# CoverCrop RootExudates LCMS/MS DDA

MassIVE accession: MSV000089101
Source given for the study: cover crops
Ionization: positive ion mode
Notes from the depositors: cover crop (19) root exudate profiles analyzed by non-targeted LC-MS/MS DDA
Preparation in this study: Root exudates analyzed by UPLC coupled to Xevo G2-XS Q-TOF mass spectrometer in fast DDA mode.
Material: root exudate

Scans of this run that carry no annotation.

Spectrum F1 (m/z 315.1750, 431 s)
67.058:0.13,
69.070:0.15,
124.048:0.12,
136.122:0.18,
145.070:0.18,
151.050:0.48,
152.049:0.16,
170.095:0.12,
216.068:0.23,
216.103:0.17,
297.248:0.15,
298.225:0.11,
298.260:1.00,
315.179:0.16

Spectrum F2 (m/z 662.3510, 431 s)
117.092:0.51,
176.141:0.13,
233.168:0.09,
233.179:0.21,
239.148:0.22,
422.938:0.14,
580.231:0.09,
599.287:0.14,
616.125:0.13,
632.825:0.12,
633.345:0.12,
645.405:0.40,
654.883:0.17,
662.347:1.00

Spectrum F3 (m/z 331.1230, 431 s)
172.106:0.47,
173.141:0.83,
200.114:0.52,
203.078:0.56,
220.919:0.61,
220.930:0.64,
249.128:0.55,
249.148:0.45,
273.149:0.44,
291.142:0.64,
294.211:0.53,
313.278:0.68,
314.113:0.45,
314.287:1.00

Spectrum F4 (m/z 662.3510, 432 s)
59.049:0.21,
117.091:1.00,
175.137:0.79,
296.924:0.23,
323.162:0.19,
324.240:0.23,
363.162:0.24,
365.102:0.19,
497.313:0.27,
518.328:0.62,
523.305:0.22,
633.301:0.44,
633.353:0.26,
633.835:0.34

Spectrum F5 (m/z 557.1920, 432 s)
208.103:0.38,
247.168:0.35,
309.144:0.43,
337.173:0.50,
375.281:0.35,
424.934:0.38,
458.242:0.58,
515.178:0.35,
519.267:0.98,
527.266:0.38,
528.261:1.00,
528.281:0.79,
530.291:0.41,
539.301:0.58

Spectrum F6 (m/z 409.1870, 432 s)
101.112:0.50,
170.110:0.38,
173.087:0.34,
208.101:0.37,
259.136:0.33,
277.096:0.33,
283.195:0.43,
301.144:0.41,
323.204:0.39,
327.803:0.33,
353.158:0.68,
369.175:1.00,
391.166:0.35,
391.245:0.66

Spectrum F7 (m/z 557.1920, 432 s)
263.112:0.39,
264.149:0.38,
277.114:0.36,
277.222:0.44,
341.169:0.57,
356.099:0.70,
357.179:0.40,
408.220:0.51,
425.254:0.57,
516.287:0.42,
528.271:0.36,
528.771:0.39,
548.293:1.00,
549.271:0.37

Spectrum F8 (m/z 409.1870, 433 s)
173.087:0.42,
181.134:0.58,
184.083:0.42,
185.022:0.41,
200.147:0.41,
219.208:0.42,
237.112:0.53,
249.180:0.48,
291.116:0.56,
348.228:0.45,
352.080:0.47,
353.165:1.00,
369.165:0.52,
369.217:0.47

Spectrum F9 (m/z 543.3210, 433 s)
112.126:0.03,
163.121:0.04,
186.103:0.03,
241.024:0.03,
403.203:0.04,
403.227:0.46,
404.212:0.03,
404.233:0.08,
404.251:0.08,
450.166:0.03,
485.305:1.00,
485.369:0.03,
486.303:0.17,
486.325:0.06

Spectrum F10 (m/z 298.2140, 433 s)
95.053:0.66,
122.105:0.39,
140.019:0.36,
146.045:1.00,
170.991:0.49,
177.086:0.38,
188.107:0.57,
195.069:0.70,
215.114:0.59,
226.156:0.50,
240.173:0.50,
280.204:0.66,
280.218:0.37,
283.222:0.41

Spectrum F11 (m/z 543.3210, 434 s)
153.059:0.12,
214.066:0.07,
265.205:0.06,
266.145:0.07,
374.160:0.06,
393.222:0.07,
398.672:0.14,
403.216:0.25,
403.240:0.30,
404.248:0.13,
422.857:0.06,
485.300:1.00,
486.302:0.37,
486.320:0.17

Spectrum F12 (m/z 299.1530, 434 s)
72.062:0.34,
99.050:0.44,
130.079:0.29,
145.067:0.61,
157.103:0.53,
169.108:0.33,
177.095:0.32,
186.089:0.34,
211.058:0.61,
211.154:0.33,
243.079:0.39,
258.190:1.00,
276.346:0.51,
282.219:0.92

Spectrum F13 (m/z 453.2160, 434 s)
109.028:0.07,
184.102:0.07,
195.052:0.09,
195.065:0.24,
239.156:0.06,
281.100:1.00,
282.108:0.07,
290.789:0.09,
297.255:0.06,
330.157:0.07,
367.136:0.48,
368.131:0.09,
368.156:0.07,
411.215:0.11

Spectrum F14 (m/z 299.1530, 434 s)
84.959:0.42,
123.042:0.51,
145.100:0.56,
147.111:0.44,
148.118:0.48,
150.021:0.79,
197.102:0.49,
217.189:1.00,
230.202:0.44,
238.239:0.37,
239.152:0.42,
243.064:0.38,
253.154:0.38,
271.084:0.56

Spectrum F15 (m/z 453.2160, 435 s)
89.063:0.04,
113.083:0.04,
135.085:0.06,
195.065:0.62,
281.101:1.00,
282.104:0.17,
294.334:0.04,
305.189:0.06,
311.174:0.04,
367.140:0.58,
368.129:0.05,
368.140:0.16,
371.172:0.04,
384.665:0.04

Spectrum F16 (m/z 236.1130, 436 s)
105.072:0.13,
111.922:0.09,
113.947:0.20,
130.069:0.09,
149.031:0.10,
154.964:0.10,
159.072:0.19,
193.126:0.09,
208.108:0.22,
220.116:0.11,
221.116:1.00,
221.124:0.70,
222.117:0.12,
222.130:0.43

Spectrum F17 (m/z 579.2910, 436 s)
143.105:0.29,
177.106:0.27,
219.036:0.31,
235.146:0.47,
389.233:0.32,
422.101:0.35,
433.262:0.31,
528.287:0.30,
537.448:0.48,
546.268:0.44,
549.289:0.27,
550.287:1.00,
550.775:0.55,
556.378:0.31

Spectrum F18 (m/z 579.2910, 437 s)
125.100:0.61,
133.091:0.54,
312.796:0.67,
339.148:0.57,
369.151:0.48,
386.209:0.49,
397.156:0.80,
399.184:0.46,
414.338:0.59,
464.224:1.00,
526.006:0.64,
541.282:0.54,
548.308:0.71,
571.330:0.61

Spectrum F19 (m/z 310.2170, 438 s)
79.061:0.21,
133.096:0.31,
141.092:0.23,
146.113:0.27,
173.040:0.22,
179.104:0.22,
186.128:0.32,
205.130:0.22,
213.043:0.23,
214.156:0.22,
228.179:1.00,
265.072:0.23,
292.207:0.37,
310.218:0.57

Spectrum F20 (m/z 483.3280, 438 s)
59.049:0.51,
99.075:0.15,
117.093:1.00,
149.095:0.14,
175.139:0.17,
193.133:0.18,
220.186:0.15,
227.127:0.14,
285.184:0.19,
295.121:0.17,
327.085:0.27,
369.195:0.24,
371.252:0.27,
443.164:0.18

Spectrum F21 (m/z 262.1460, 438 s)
69.079:0.45,
81.040:0.56,
95.091:0.42,
115.059:0.63,
134.096:0.41,
147.073:0.56,
179.013:0.60,
190.064:0.37,
190.165:0.44,
203.113:0.36,
203.127:0.54,
209.088:0.36,
247.133:1.00,
247.148:0.47

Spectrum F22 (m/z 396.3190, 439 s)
128.144:0.12,
210.222:1.00,
211.227:0.12,
357.158:0.01,
357.174:0.04

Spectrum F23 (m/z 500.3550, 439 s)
59.051:0.15,
89.062:0.07,
117.092:1.00,
118.099:0.06,
138.092:0.08,
170.117:0.07,
175.131:0.20,
175.140:0.11,
207.002:0.07,
233.174:0.08,
262.182:0.73,
309.234:0.07,
410.320:0.06,
440.213:0.08

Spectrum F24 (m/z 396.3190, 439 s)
128.144:0.20,
210.222:1.00,
211.224:0.14,
309.016:0.02,
357.173:0.03

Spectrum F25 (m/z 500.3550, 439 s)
115.075:0.05,
115.085:0.07,
117.093:1.00,
118.092:0.05,
138.092:0.08,
175.137:0.28,
233.184:0.07,
262.181:0.75,
271.165:0.06,
299.120:0.07,
337.087:0.07,
457.249:0.05,
468.713:0.09,
484.351:0.06

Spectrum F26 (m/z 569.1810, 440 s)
149.021:0.09,
177.161:0.07,
207.066:0.56,
247.098:0.12,
265.109:1.00,
297.802:0.10,
305.100:0.09,
345.138:0.15,
382.906:0.08,
404.114:0.09,
483.185:0.08,
507.285:0.08,
511.236:0.08,
512.173:0.09

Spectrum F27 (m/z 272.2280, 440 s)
58.066:0.08,
58.070:0.08,
59.072:0.11,
85.105:0.08,
102.055:0.07,
104.072:1.00,
105.071:0.06,
158.093:0.06,
160.126:0.06,
171.106:0.08,
176.147:0.06,
230.138:0.06,
245.080:0.06,
257.205:0.04

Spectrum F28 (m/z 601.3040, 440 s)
89.056:0.23,
133.069:0.18,
221.134:0.16,
275.138:0.18,
296.216:0.16,
308.152:0.19,
321.219:0.18,
468.151:0.17,
518.278:0.23,
572.294:0.45,
580.288:0.21,
592.326:1.00,
592.808:0.19,
594.273:0.16

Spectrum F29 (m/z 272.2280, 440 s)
58.064:0.12,
58.070:0.14,
71.086:0.04,
71.090:0.06,
96.091:0.03,
102.060:0.12,
104.072:1.00,
143.085:0.03,
181.097:0.04,
189.099:0.03,
230.172:0.04,
232.177:0.05,
255.122:0.05,
255.216:0.05

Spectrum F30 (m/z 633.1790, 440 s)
210.158:1.00,
238.133:0.27,
291.210:0.35,
340.116:0.56,
347.959:0.32,
365.116:0.47,
391.086:0.34,
407.087:0.39,
485.741:0.35,
524.033:0.48,
534.920:0.49,
538.533:0.28,
553.042:0.43,
565.126:0.60

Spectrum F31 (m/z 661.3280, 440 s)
130.035:0.29,
296.099:0.40,
336.865:0.81,
407.153:0.40,
437.074:0.28,
461.809:0.29,
504.267:0.23,
524.976:0.30,
545.130:0.35,
546.264:1.00,
576.079:0.29,
611.446:0.33,
613.542:0.35,
627.378:0.24

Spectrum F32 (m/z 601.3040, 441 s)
128.072:0.62,
133.089:1.00,
153.094:0.60,
173.131:0.69,
177.099:0.58,
221.157:0.69,
238.178:0.58,
371.237:0.92,
446.294:0.62,
450.217:0.65,
497.375:0.69,
592.314:0.94,
592.824:0.71,
592.895:0.75

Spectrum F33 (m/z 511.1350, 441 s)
149.026:0.07,
207.064:0.13,
265.107:1.00,
266.108:0.14,
453.121:0.08

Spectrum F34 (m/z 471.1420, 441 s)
121.033:0.06,
149.024:0.49,
149.032:0.12,
189.056:0.88,
207.067:0.58,
208.072:0.04,
247.096:0.15,
265.115:0.04,
266.110:0.04,
297.041:0.59,
339.091:0.08,
355.085:1.00,
356.085:0.11,
413.129:0.07

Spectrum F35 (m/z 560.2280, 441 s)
229.042:0.27,
265.104:1.00,
265.116:0.21,
266.112:0.24,
296.148:0.24,
368.124:0.18,
369.331:0.34,
402.195:0.19,
427.015:0.19,
490.657:0.36,
502.200:0.24,
515.333:0.36,
531.280:0.17,
538.291:0.23

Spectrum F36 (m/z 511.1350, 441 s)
207.066:0.11,
265.107:1.00,
266.113:0.10,
453.117:0.06

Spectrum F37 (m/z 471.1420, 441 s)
149.024:0.64,
171.044:0.04,
189.056:0.84,
190.060:0.08,
207.066:0.61,
208.065:0.04,
247.096:0.16,
265.110:0.16,
297.040:0.79,
298.044:0.09,
339.092:0.07,
355.082:1.00,
356.087:0.14,
413.123:0.12

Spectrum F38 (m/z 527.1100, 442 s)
117.085:0.33,
133.090:0.51,
198.065:0.31,
242.963:0.50,
280.170:0.47,
328.189:0.30,
329.178:0.40,
331.154:0.41,
363.114:1.00,
406.213:0.56,
464.142:0.53,
499.261:0.56,
504.320:0.42,
509.195:0.80

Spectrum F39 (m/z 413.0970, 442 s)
105.073:0.08,
149.024:0.92,
161.133:0.12,
164.071:0.09,
189.054:0.43,
189.063:0.14,
190.088:0.16,
207.063:0.15,
282.185:0.26,
282.197:0.09,
297.041:1.00,
298.039:0.09,
324.203:0.15,
355.082:0.31

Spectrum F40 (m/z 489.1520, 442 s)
149.023:0.41,
189.057:0.33,
207.066:0.68,
208.063:0.05,
247.098:0.08,
265.108:1.00,
266.106:0.10,
297.041:0.23,
339.085:0.04,
355.085:0.44,
413.123:0.14,
471.172:0.13,
472.161:0.03,
482.268:0.07

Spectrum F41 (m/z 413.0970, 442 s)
149.025:0.64,
162.060:0.05,
164.070:0.07,
189.057:0.52,
190.091:0.08,
207.067:0.19,
208.098:0.05,
282.187:0.20,
296.191:0.06,
297.040:1.00,
298.042:0.21,
324.198:0.08,
355.082:0.30,
356.079:0.08

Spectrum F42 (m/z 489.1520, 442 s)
149.026:0.33,
189.054:0.33,
207.066:0.61,
208.067:0.07,
247.100:0.12,
265.109:1.00,
266.113:0.15,
297.039:0.12,
355.085:0.39,
356.080:0.13,
356.099:0.06,
413.124:0.16,
471.158:0.04,
471.177:0.06

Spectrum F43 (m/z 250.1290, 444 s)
91.053:0.11,
131.085:0.08,
148.121:0.10,
161.113:0.14,
167.078:0.20,
220.114:0.34,
222.124:0.13,
222.137:0.11,
234.123:0.23,
234.133:0.09,
235.135:1.00,
235.153:0.16,
236.134:0.13,
236.144:0.32

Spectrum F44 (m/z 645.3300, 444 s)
89.020:0.38,
157.048:0.49,
400.000:0.36,
404.718:1.00,
471.169:0.84,
479.223:0.37,
485.152:0.37,
515.153:0.52,
522.172:0.33,
536.271:0.39,
575.208:0.33,
579.735:0.70,
611.020:0.64,
616.331:0.51

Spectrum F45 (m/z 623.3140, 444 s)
210.050:0.40,
326.191:0.22,
374.696:0.29,
394.669:0.24,
433.011:0.22,
457.240:0.27,
480.189:0.30,
517.261:0.26,
529.042:0.44,
535.253:0.27,
580.332:0.30,
582.468:0.29,
614.863:1.00,
615.815:0.30

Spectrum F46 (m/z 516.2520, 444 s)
101.060:0.15,
143.108:0.18,
209.168:0.31,
238.083:0.20,
243.133:0.17,
301.202:0.16,
445.276:0.21,
487.239:0.51,
487.260:0.27,
487.277:0.28,
487.751:0.27,
489.174:0.29,
498.395:0.18,
516.257:1.00

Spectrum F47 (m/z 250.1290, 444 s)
91.059:0.06,
95.057:0.07,
117.079:0.06,
121.008:0.06,
145.102:0.10,
149.033:0.09,
164.110:0.08,
168.087:0.09,
190.934:0.09,
221.123:0.15,
222.125:0.19,
234.139:0.12,
235.136:1.00,
236.137:0.07

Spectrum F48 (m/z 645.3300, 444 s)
149.032:0.43,
265.103:0.42,
338.156:0.74,
347.154:0.51,
465.252:0.64,
479.692:0.54,
510.925:0.44,
527.305:0.42,
587.198:0.54,
596.692:0.56,
606.853:0.87,
616.319:1.00,
627.201:0.67,
627.280:0.78

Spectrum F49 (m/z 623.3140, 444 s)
117.967:0.35,
152.049:0.37,
166.096:0.70,
221.119:0.36,
279.196:0.52,
297.269:0.39,
303.134:0.39,
465.257:0.33,
495.230:0.75,
516.270:0.60,
582.125:1.00,
583.276:0.79,
613.540:0.39,
614.848:0.87

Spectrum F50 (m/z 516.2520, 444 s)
112.118:0.35,
185.087:0.36,
217.093:0.74,
229.046:0.34,
247.129:0.36,
255.223:0.40,
266.114:0.53,
388.693:0.53,
418.254:0.35,
430.334:0.40,
476.167:0.65,
487.229:0.48,
487.248:0.57,
507.777:1.00

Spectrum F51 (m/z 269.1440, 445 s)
93.071:0.40,
95.090:0.37,
97.066:0.48,
119.020:0.48,
121.100:1.00,
123.046:0.56,
126.102:0.44,
146.119:0.39,
153.095:0.59,
191.116:0.37,
197.052:0.88,
212.102:0.46,
227.175:0.44,
240.184:0.92

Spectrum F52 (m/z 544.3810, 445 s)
99.095:0.45,
117.088:0.35,
157.123:0.42,
157.131:0.88,
175.135:0.65,
176.139:0.36,
233.175:1.00,
234.182:0.58,
257.136:0.36,
397.226:0.56,
412.693:0.37,
467.335:0.36,
489.271:0.37,
539.356:0.35

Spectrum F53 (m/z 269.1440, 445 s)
68.055:0.49,
81.073:0.42,
91.059:0.59,
95.086:0.58,
105.078:0.49,
107.088:0.45,
111.084:1.00,
139.077:0.77,
149.100:0.71,
153.102:0.56,
173.136:0.62,
242.179:0.51,
252.172:0.89,
269.141:0.69

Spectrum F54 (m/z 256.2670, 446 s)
86.053:0.63,
132.912:0.64,
143.087:0.67,
144.174:0.47,
155.089:0.49,
175.143:0.41,
185.128:0.50,
186.131:0.36,
189.135:0.38,
192.117:0.41,
199.138:1.00,
213.159:0.38,
241.106:0.38,
241.193:0.81

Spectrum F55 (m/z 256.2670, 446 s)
119.082:0.44,
124.990:0.59,
129.075:0.38,
149.097:0.72,
155.092:0.40,
168.080:1.00,
182.099:0.49,
185.120:0.76,
196.091:0.45,
213.156:0.50,
214.158:0.58,
224.145:0.36,
242.116:0.37,
251.064:0.47

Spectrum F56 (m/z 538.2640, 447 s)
207.073:0.52,
252.151:0.33,
319.231:0.43,
346.179:0.52,
350.196:0.49,
388.942:0.28,
411.032:0.32,
435.210:0.29,
451.047:0.53,
497.286:0.43,
497.317:0.28,
509.263:1.00,
529.268:0.43,
529.285:0.71

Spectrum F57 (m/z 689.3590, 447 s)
176.021:0.36,
193.072:0.34,
299.186:0.45,
303.123:0.33,
453.132:0.47,
459.057:0.34,
485.242:0.36,
495.199:0.38,
576.838:0.36,
602.857:0.34,
646.709:0.34,
649.951:1.00,
668.198:0.50,
672.410:0.55

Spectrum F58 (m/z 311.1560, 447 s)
109.103:0.04,
111.049:0.03,
125.065:0.04,
153.056:0.22,
181.121:0.05,
191.107:0.12,
191.115:0.06,
193.067:0.03,
199.084:0.03,
209.117:1.00,
210.126:0.12,
237.110:0.03,
244.108:0.03,
294.237:0.06

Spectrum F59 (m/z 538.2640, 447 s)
317.169:0.22,
345.143:0.58,
364.659:0.35,
415.936:0.29,
445.294:0.22,
446.090:0.22,
493.127:0.19,
501.239:1.00,
508.285:0.47,
509.260:0.82,
509.298:0.28,
521.229:0.39,
529.770:0.27,
538.260:0.33

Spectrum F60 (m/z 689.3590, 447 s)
216.142:0.29,
277.168:1.00,
282.248:0.27,
488.195:0.30,
511.370:0.26,
545.127:0.36,
580.237:0.24,
605.766:0.64,
626.859:0.81,
647.361:0.54,
660.857:0.25,
672.941:0.33,
673.372:0.36,
680.880:0.40

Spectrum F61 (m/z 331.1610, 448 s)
187.075:0.43,
201.130:0.10,
213.093:0.15,
225.130:0.15,
229.124:1.00,
243.135:0.16,
244.145:0.10,
245.118:0.42,
253.121:0.16,
257.190:0.11,
267.182:0.17,
285.188:0.13,
295.182:0.09,
313.183:0.17

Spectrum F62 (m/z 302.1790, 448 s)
81.068:0.48,
108.088:0.78,
128.880:0.57,
150.128:1.00,
162.980:0.51,
169.102:0.51,
176.057:0.46,
202.074:0.52,
202.136:0.65,
203.077:0.49,
238.105:0.55,
284.176:0.61,
284.242:0.92,
284.253:0.71

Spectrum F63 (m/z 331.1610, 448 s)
187.076:0.39,
188.081:0.12,
201.126:0.08,
213.093:0.09,
225.130:0.16,
229.124:1.00,
230.129:0.16,
243.140:0.36,
245.118:0.42,
253.123:0.23,
267.170:0.09,
285.188:0.14,
295.174:0.09,
313.180:0.21

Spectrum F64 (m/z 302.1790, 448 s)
117.010:0.74,
145.100:0.65,
150.131:0.90,
155.085:0.81,
155.097:0.72,
159.079:0.93,
202.093:0.82,
214.164:0.82,
221.095:0.91,
231.188:0.65,
246.096:0.63,
273.087:0.68,
284.241:0.77,
285.244:1.00

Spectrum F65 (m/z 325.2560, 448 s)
81.071:0.07,
83.085:0.06,
86.108:0.04,
98.986:0.03,
100.110:0.10,
100.117:0.03,
107.084:0.04,
121.108:0.04,
124.111:0.04,
180.175:0.99,
181.173:0.03,
181.182:0.05,
208.170:1.00,
209.172:0.04

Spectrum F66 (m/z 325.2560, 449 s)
83.089:0.04,
95.087:0.08,
100.113:0.14,
124.111:0.07,
135.117:0.05,
163.143:0.03,
173.136:0.07,
180.176:0.81,
181.175:0.06,
190.160:0.05,
208.171:1.00,
209.179:0.12,
226.183:0.04,
285.103:0.04

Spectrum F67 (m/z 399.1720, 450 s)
153.061:0.07,
207.063:0.16,
210.089:0.09,
226.080:0.08,
281.134:0.08,
297.114:0.10,
298.130:0.10,
322.321:0.07,
327.142:1.00,
327.156:0.19,
328.151:0.34,
340.322:0.14,
353.231:0.15,
381.229:0.08

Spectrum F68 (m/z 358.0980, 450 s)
123.086:0.48,
129.015:0.36,
139.113:0.38,
144.940:0.50,
157.020:0.38,
169.088:0.42,
211.094:0.44,
213.023:0.38,
267.171:0.38,
269.160:0.42,
277.136:0.82,
297.104:0.64,
316.141:1.00,
317.125:0.71

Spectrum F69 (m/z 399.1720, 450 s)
225.077:0.11,
234.094:0.09,
253.068:0.13,
271.074:0.08,
271.088:0.16,
281.131:0.09,
281.142:0.23,
309.024:0.14,
327.142:1.00,
328.144:0.16,
358.126:0.13,
358.210:0.11,
359.134:0.11,
381.300:0.11

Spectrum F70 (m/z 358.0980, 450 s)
95.086:0.44,
123.078:0.41,
145.091:0.39,
233.094:0.58,
237.132:0.55,
276.156:0.45,
277.160:0.41,
290.104:0.39,
299.184:0.41,
300.278:0.91,
340.133:0.42,
340.229:1.00,
340.258:0.61,
342.285:0.45

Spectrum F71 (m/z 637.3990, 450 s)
109.067:0.42,
199.133:0.59,
277.200:0.79,
318.184:0.52,
378.168:0.44,
400.712:0.83,
423.153:1.00,
440.285:0.55,
450.010:0.41,
467.251:0.42,
483.245:0.38,
519.160:0.49,
535.206:0.80,
625.505:0.49

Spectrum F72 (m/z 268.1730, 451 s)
69.040:0.73,
83.088:0.94,
95.088:1.00,
109.105:0.62,
123.122:0.73,
132.037:0.70,
149.023:0.65,
169.089:0.96,
197.119:0.63,
221.122:0.59,
224.144:0.83,
225.148:0.97,
238.154:0.72,
252.178:0.69

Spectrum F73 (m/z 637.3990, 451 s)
81.033:0.54,
125.035:0.33,
155.073:0.34,
192.040:0.34,
320.174:0.36,
369.204:0.54,
387.209:0.41,
408.204:0.46,
415.043:0.36,
471.215:0.41,
508.020:0.38,
522.973:0.34,
591.299:1.00,
594.289:0.37

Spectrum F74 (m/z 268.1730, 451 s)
67.062:0.84,
95.051:0.43,
109.102:0.68,
109.108:0.54,
123.115:0.46,
136.067:0.43,
149.025:1.00,
149.100:0.65,
167.112:0.51,
211.147:0.63,
224.150:0.68,
235.137:0.49,
239.165:0.67,
268.177:0.54

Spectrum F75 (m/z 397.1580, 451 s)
110.026:0.08,
110.034:0.18,
114.925:0.07,
123.043:0.07,
154.128:0.08,
158.131:0.05,
165.063:0.05,
210.086:0.14,
240.192:0.07,
299.147:0.08,
316.242:0.09,
351.168:0.08,
357.169:1.00,
379.212:0.08

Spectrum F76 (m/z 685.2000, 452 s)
65.038:0.04,
229.141:0.04,
311.198:0.12,
315.195:0.08,
393.234:0.05,
461.218:0.06,
471.171:0.04,
544.801:0.05,
557.271:0.04,
579.191:0.05,
628.195:0.06,
644.245:0.08,
652.831:0.10,
685.207:1.00

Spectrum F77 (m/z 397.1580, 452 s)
110.033:0.21,
110.045:0.16,
123.044:0.08,
140.113:0.08,
197.083:0.09,
209.085:0.10,
210.087:0.08,
211.091:0.06,
239.159:0.09,
240.191:0.06,
240.206:0.14,
241.204:0.12,
357.173:1.00,
357.201:0.06

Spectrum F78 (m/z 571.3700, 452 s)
109.070:0.50,
117.092:1.00,
133.083:0.64,
157.117:0.47,
188.092:0.52,
212.046:0.45,
291.173:0.77,
319.177:0.77,
421.214:0.50,
457.143:0.47,
483.235:0.56,
492.758:0.53,
511.171:0.73,
555.204:0.47

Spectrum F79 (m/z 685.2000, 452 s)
62.979:0.06,
133.091:0.09,
181.151:0.09,
211.045:0.07,
235.074:0.07,
252.143:0.05,
297.046:0.13,
541.103:0.06,
546.984:0.06,
553.168:0.06,
640.337:0.07,
660.371:0.06,
667.215:0.06,
685.208:1.00

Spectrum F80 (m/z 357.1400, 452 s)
99.056:0.65,
191.118:0.65,
213.069:0.52,
231.116:0.52,
257.059:1.00,
261.185:0.49,
275.057:0.57,
275.169:0.48,
275.187:0.90,
286.212:0.51,
299.078:0.46,
301.291:0.63,
317.229:0.68,
340.249:0.46

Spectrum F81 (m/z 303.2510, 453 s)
93.074:0.09,
123.117:0.06,
129.073:0.08,
139.116:0.23,
139.126:1.00,
158.094:0.06,
175.037:0.09,
207.126:0.06,
221.199:0.52,
221.210:0.09,
252.091:0.07,
263.143:0.07,
263.153:0.26,
265.813:0.06

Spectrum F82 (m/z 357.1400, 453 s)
97.065:0.53,
121.106:0.53,
125.047:0.51,
180.986:0.48,
208.113:1.00,
211.060:0.95,
213.056:0.52,
253.100:0.56,
259.097:0.56,
276.884:0.67,
311.123:0.49,
316.223:0.60,
339.171:0.56,
340.302:0.54

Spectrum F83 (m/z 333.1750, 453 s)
155.091:0.52,
159.086:0.48,
171.087:0.61,
190.034:0.52,
203.038:0.45,
213.130:0.58,
269.197:0.97,
275.173:0.62,
289.173:0.70,
290.229:1.00,
290.290:0.61,
291.189:0.48,
298.253:0.58,
316.228:0.88

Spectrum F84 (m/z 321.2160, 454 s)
50.021:0.31,
81.075:0.36,
139.016:0.35,
161.103:0.41,
167.114:0.44,
167.123:0.72,
168.037:0.29,
193.133:0.34,
221.081:0.33,
277.237:0.87,
280.169:0.31,
303.231:1.00,
303.252:0.45,
304.246:0.32

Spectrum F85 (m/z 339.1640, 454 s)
97.973:0.31,
119.084:0.37,
135.118:0.36,
139.003:0.35,
141.972:0.49,
160.991:0.46,
169.999:0.93,
171.137:0.35,
173.027:0.33,
196.181:0.36,
202.035:0.47,
217.069:1.00,
299.144:0.43,
322.250:0.39

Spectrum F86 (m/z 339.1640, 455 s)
139.122:0.29,
141.963:0.37,
144.998:0.38,
156.164:0.34,
159.084:0.30,
187.153:0.30,
198.149:0.31,
209.130:0.32,
220.101:0.31,
253.109:0.56,
268.023:0.30,
280.212:0.32,
299.185:1.00,
331.075:0.36

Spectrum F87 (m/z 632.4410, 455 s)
59.040:0.11,
59.049:0.15,
117.091:1.00,
157.132:0.24,
175.131:0.28,
184.982:0.12,
233.181:0.59,
249.169:0.13,
305.261:0.19,
349.268:0.13,
367.266:0.18,
399.197:0.15,
401.148:0.11,
604.823:0.15

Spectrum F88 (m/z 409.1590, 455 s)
181.093:0.07,
198.213:0.05,
207.107:0.07,
233.080:0.07,
246.106:0.07,
246.129:0.06,
249.098:0.08,
294.145:0.06,
328.229:0.08,
335.216:0.05,
348.178:0.05,
364.227:0.10,
369.207:1.00,
369.237:0.10

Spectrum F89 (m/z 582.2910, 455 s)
162.062:0.62,
176.044:0.41,
183.104:0.45,
369.219:0.48,
448.134:0.38,
449.236:0.61,
533.339:0.41,
553.293:0.46,
553.660:1.00,
554.286:0.90,
561.285:0.40,
565.353:0.89,
573.304:0.68,
573.821:0.65

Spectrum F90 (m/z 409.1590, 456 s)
159.069:0.02,
182.043:0.03,
223.106:0.02,
227.147:0.03,
239.136:0.03,
284.102:0.04,
287.081:0.02,
297.133:0.02,
300.218:0.02,
351.230:0.02,
369.177:0.10,
369.209:1.00,
381.162:0.03,
391.141:0.02

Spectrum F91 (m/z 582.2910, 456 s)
307.168:0.48,
314.262:0.47,
339.234:0.32,
380.849:0.58,
396.091:0.31,
511.251:0.33,
542.862:0.45,
543.153:1.00,
553.256:0.31,
553.278:0.41,
553.304:0.79,
560.835:0.34,
564.483:0.34,
570.278:0.47
